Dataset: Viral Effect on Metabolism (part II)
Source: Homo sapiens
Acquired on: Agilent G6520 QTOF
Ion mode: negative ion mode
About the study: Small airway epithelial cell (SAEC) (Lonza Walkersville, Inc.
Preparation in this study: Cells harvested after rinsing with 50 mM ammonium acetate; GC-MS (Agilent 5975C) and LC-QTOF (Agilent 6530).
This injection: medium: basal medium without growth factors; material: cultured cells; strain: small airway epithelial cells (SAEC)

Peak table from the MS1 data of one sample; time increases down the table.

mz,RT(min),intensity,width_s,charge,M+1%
285.264,0.16,1.2e3,7,-,-
462.274,0.18,1.2e3,15,-,-
326.188,0.18,1.1e3,6,-,-
334.144,0.26,2.0e3,91,-,-
277.054,0.26,1.2e3,12,-,-
291.101,0.31,2.3e3,22,-,-
309.086,0.31,1.2e3,7,-,-
178.984,0.31,1.1e3,47,-,-
183.008,0.33,1.6e3,24,-,-
261.128,0.33,1.3e3,11,-,-
244.985,0.36,1.2e3,45,-,-
365.259,0.40,1.6e3,6,-,-
461.289,0.43,1.4e3,48,-,-
344.999,0.45,1.4e3,8,-,-
261.124,0.45,1.4e3,21,-,-
377.191,0.45,1.3e3,20,-,-
391.233,0.46,1.4e3,40,-,-
285.260,0.50,1.4e3,12,-,-
250.034,0.53,1.4e3,18,-,-
494.973,0.55,1.4e3,11,-,-
174.958,0.56,2.2e3,69,-,-
447.277,0.58,1.6e3,7,-,-
341.029,0.60,1.9e3,44,-,-
339.199,0.60,1.2e3,10,-,-
210.922,0.63,1.4e3,29,-,-
434.288,0.63,1.1e3,4,-,-
275.219,0.65,1.2e3,59,-,-
301.071,0.65,1.1e3,7,-,-
263.104,0.68,1.6e3,23,-,-
372.111,0.70,1.3e3,24,-,-
178.047,0.71,1.4e3,22,-,-
289.104,0.71,1.2e3,7,-,-
195.045,0.71,1.2e3,9,-,-
248.049,0.73,2.5e3,43,-,-
316.063,0.73,1.4e3,40,-,-
195.048,0.73,1.3e3,14,-,-
210.919,0.73,1.2e3,21,-,-
307.013,0.75,2.1e3,86,-,-
250.036,0.75,1.3e3,25,-,-
419.240,0.75,1.2e3,11,-,-
276.047,0.75,1.1e3,10,-,-
366.153,0.76,1.2e3,9,-,-
156.948,0.76,1.2e3,21,-,-
564.338,0.76,1.1e3,68,-,-
277.054,0.81,1.5e3,25,-,-
254.073,0.81,1.4e3,11,-,-
315.252,0.81,1.2e3,82,-,-
326.023,0.81,1.2e3,48,-,-
423.096,0.83,1.2e3,35,-,-
267.089,0.83,1.2e3,20,-,-
365.258,0.86,1.5e3,23,-,-
235.046,0.88,2.0e3,17,-,-
215.034,0.91,1.7e3,16,-,-
444.973,0.93,1.6e3,83,-,-
326.026,0.95,1.3e3,16,-,-
352.089,0.96,1.5e3,47,-,-
287.045,0.96,1.4e3,72,-,-
254.023,0.96,1.4e3,23,-,-
418.246,0.98,1.4e3,18,-,-
254.022,0.98,1.4e3,44,-,-
273.020,0.98,1.1e3,8,-,-
263.100,1.01,1.7e3,11,-,-
434.282,1.01,1.2e3,31,-,-
276.050,1.03,1.7e3,31,-,-
388.815,1.03,1.3e3,52,-,-
339.196,1.05,1.2e3,20,-,-
210.921,1.08,1.1e3,15,-,-
447.271,1.10,1.7e3,33,-,-
254.076,1.10,1.6e3,89,-,-
443.087,1.11,1.5e3,85,-,-
267.145,1.13,1.9e3,17,-,-
347.087,1.13,1.4e3,67,-,-
312.987,1.15,1.9e3,40,-,-
196.998,1.15,1.9e3,9,-,-
380.975,1.16,1.9e3,50,-,-
261.128,1.16,1.5e3,23,-,-
156.948,1.16,1.1e3,7,-,-
369.102,1.21,1.7e3,47,-,-
344.996,1.21,1.6e3,43,-,-
457.103,1.21,1.2e3,38,-,-
347.011,1.23,1.4e3,39,-,-
183.007,1.25,1.4e3,38,-,-
263.102,1.26,1.6e3,12,-,-
326.022,1.26,1.2e3,29,-,-
244.988,1.26,1.2e3,6,-,-
250.031,1.26,1.2e3,5,-,-
423.097,1.28,1.3e3,31,-,-
390.243,1.28,1.2e3,16,-,-
463.278,1.28,1.1e3,10,-,-
341.028,1.30,2.1e3,40,-,-
156.954,1.30,1.3e3,6,-,-
480.971,1.30,1.3e3,75,-,-
347.084,1.30,1.2e3,18,-,-
474.275,1.30,1.2e3,19,-,-
594.962,1.31,1.7e3,37,-,-
316.063,1.31,1.4e3,47,-,-
354.854,1.31,1.3e3,28,-,-
881.025,1.33,1.6e3,87,-,-
234.048,1.35,1.6e3,55,-,-
194.984,1.35,1.6e3,9,-,-
